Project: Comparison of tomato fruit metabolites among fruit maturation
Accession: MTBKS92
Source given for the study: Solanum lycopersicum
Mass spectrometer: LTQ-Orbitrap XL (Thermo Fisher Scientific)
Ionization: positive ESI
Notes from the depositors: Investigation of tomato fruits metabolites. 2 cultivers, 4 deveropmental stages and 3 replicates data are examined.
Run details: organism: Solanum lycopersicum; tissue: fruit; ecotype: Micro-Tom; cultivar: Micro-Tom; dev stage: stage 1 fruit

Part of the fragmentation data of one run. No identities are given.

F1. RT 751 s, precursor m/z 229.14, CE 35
> 40 % at m/z 210.71.
≤ 10 % at m/z 192.81 211.85.

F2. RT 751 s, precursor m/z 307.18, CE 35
> 40 % at m/z 306.91.
≤ 10 % at m/z 290.97.

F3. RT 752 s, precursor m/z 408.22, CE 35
> 40 % at m/z 228.67.
10–40 % at m/z 390.36.
≤ 10 % at m/z 210.74 407.83.

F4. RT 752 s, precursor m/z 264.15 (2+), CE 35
> 40 % at m/z 263.79.
10–40 % at m/z 264.44.
≤ 10 % at m/z 265.70 306.87 324.74 412.76.

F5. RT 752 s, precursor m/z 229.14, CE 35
> 40 % at m/z 210.74.
≤ 10 % at m/z 192.84.

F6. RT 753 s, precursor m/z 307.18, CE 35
> 40 % at m/z 306.88.

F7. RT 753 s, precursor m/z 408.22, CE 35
> 40 % at m/z 228.67.
10–40 % at m/z 390.33.
≤ 10 % at m/z 210.74 389.46 407.87.

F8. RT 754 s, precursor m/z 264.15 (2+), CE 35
> 40 % at m/z 263.77.
10–40 % at m/z 264.38.
≤ 10 % at m/z 306.80 324.82 412.87.

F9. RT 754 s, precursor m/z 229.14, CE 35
> 40 % at m/z 210.79.
≤ 10 % at m/z 192.78 211.90.

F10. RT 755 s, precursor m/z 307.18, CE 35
> 40 % at m/z 306.88.

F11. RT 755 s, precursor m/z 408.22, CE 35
> 40 % at m/z 228.72.
10–40 % at m/z 390.45.
≤ 10 % at m/z 210.79 389.66 407.84.

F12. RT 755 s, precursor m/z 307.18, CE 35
> 40 % at m/z 289.74 291.82.
10–40 % at m/z 100.61 190.72 248.52 254.83 261.73 262.78 265.82 266.79 271.94 272.74 277.86 279.74 284.97 290.78.
≤ 10 % at m/z 96.77 110.71 124.71 170.83 187.12 216.79 223.45 239.82 243.01 243.75 247.57 250.70.
